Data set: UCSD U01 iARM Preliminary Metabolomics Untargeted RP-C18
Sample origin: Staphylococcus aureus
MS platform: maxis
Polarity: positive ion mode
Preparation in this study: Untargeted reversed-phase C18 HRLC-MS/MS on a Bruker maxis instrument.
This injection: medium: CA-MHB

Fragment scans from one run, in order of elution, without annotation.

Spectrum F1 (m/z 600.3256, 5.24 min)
strong (>30%): 329.1805 136.0760 212.1015 155.0803 337.2235 365.2155 183.1492 217.1325 235.1427 245.1281 266.1502 583.3225 213.0865 252.1347
medium (5-30%): 240.1707 143.1181 263.1399 232.1263 215.1020 199.1078 581.3386 195.1153 342.1788 312.1530 344.1777 455.2665 472.2887 229.1517

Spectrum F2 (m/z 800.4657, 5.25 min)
strong (>30%): 362.1809 229.1532 249.0997 800.4603 572.3184 439.2900 459.2326
medium (5-30%): 211.1442 475.2681 344.1794 183.1503 221.1013 544.3215 573.3189 798.4019 440.2884 363.1826 110.0727 545.3248 326.2017 316.1724 227.1009 244.1295 447.2654 217.1308 199.1088 215.1364 230.1549

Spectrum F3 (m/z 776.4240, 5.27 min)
strong (>30%): 245.1148 583.3225 215.1392
medium (5-30%): 230.1153 707.4039 342.1827 296.1987 725.4180 101.0727 244.1278 246.1196 331.1591 530.2968 584.3239 169.1323 183.1517 229.1541 774.4140 626.3525 455.2627 217.1356 126.0533 325.1881 120.0807 197.1274 512.2809 395.2577 337.2202

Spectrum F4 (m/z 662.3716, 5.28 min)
strong (>30%): 245.1129
medium (5-30%): 397.2434 496.3100 298.1754 342.1797 583.3238 197.1285 246.1166 217.1307 455.2631 296.1952 136.0759 355.1577 229.1552 120.0808 169.1324 199.1077 593.3650 468.3151 242.1492 497.3149 555.3308 584.3266 195.1147 280.1639 398.2452 472.2906 209.0938

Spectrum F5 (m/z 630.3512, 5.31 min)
strong (>30%): 229.1538 253.1543 243.1695
medium (5-30%): 271.1649 209.1268 142.1238 227.1393 199.1457 384.1942 230.1593 227.1042 360.1955 402.2021 183.1490 244.1257 211.1416 155.0808 215.1379 126.0919 340.1678 209.1602 217.1305 583.3210 254.1561 120.0846 244.1681 172.1140
weak (<5%): 455.2623

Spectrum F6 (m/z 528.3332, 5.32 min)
strong (>30%): 229.1537 215.1379 110.0722 251.1507 127.0863 183.1489
medium (5-30%): 223.1540 155.0837 211.1446 461.2795 324.2318 178.1337 226.1194 120.0815 217.1328 230.1587 476.2989 504.2929 224.1548 212.1463 421.2744 112.1123 228.1639 348.1928 378.2135 136.0769 275.1757 169.1319

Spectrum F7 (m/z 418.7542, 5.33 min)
strong (>30%): 285.1349 183.1489 166.0611
medium (5-30%): 398.2172 110.0726 229.1547 251.1474 245.1215 211.1433 279.1449 178.1309 120.0826 212.1178 233.1391 116.0736 179.1337 136.0732 218.1263 352.2089 257.1394 286.1345 162.1063 261.1350 305.1520 376.1972 321.6521 229.1980 348.6869

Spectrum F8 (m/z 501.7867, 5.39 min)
strong (>30%): 229.1543 217.1342 183.1495 136.0755 185.1644 155.0814
medium (5-30%): 245.1277 383.2252 211.1432 110.0720 223.1523 213.1577 286.1725 230.1568 120.0815 261.1211 233.1303 212.1427 178.1329 127.0856 273.1270 252.1475 359.2008 195.1159 251.1498 399.1986 128.0883 218.1351

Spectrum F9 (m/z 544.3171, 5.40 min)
strong (>30%): 116.0717 229.1550 155.0820 127.0870 120.0811 173.1281 183.1499 217.1322 201.1219 211.1062 110.0722 348.2033 383.2258 279.1447 325.1476 392.2249 286.1745
medium (5-30%): 245.1284 223.1542 251.1499 235.1438 230.1585 461.2829 136.0767 453.2068 141.1012 233.1296 261.1264

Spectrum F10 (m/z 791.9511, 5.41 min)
strong (>30%): 211.1434 326.2053 183.1490 693.3870 530.7812 473.7382 635.3497 244.1270 692.8834 324.2194 229.1528 693.8870 110.0718 635.8566 530.2834 342.1769 474.2430
medium (5-30%): 116.0727 636.3543 455.2639 212.1409 583.3247 588.2787 771.8480 521.2751 358.2041 352.1955 428.2143

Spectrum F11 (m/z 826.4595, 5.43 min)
strong (>30%): 344.1806 583.3221 230.1128 227.1021 296.1952 199.1095 725.4176
medium (5-30%): 707.4041 331.1595 584.3270 395.2654 455.2628 726.4201 197.1284 345.1840 229.1171 472.2897 626.3514 169.1334 342.1816 247.1289 298.1732 555.3248 708.4093 397.2443 608.3397 527.2787 181.0971

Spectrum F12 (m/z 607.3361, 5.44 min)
strong (>30%): 337.2214 183.1476 212.1029 343.1943 127.0868 217.1334 245.1251 235.1456 229.1546 263.1413 246.1379 155.0822 120.0804 136.0767 199.1082 365.2169 213.0901 344.1790
medium (5-30%): 197.1277 171.1496 188.0711 252.1313 169.1366 215.1358 184.1032 247.1228 360.1878 231.0995
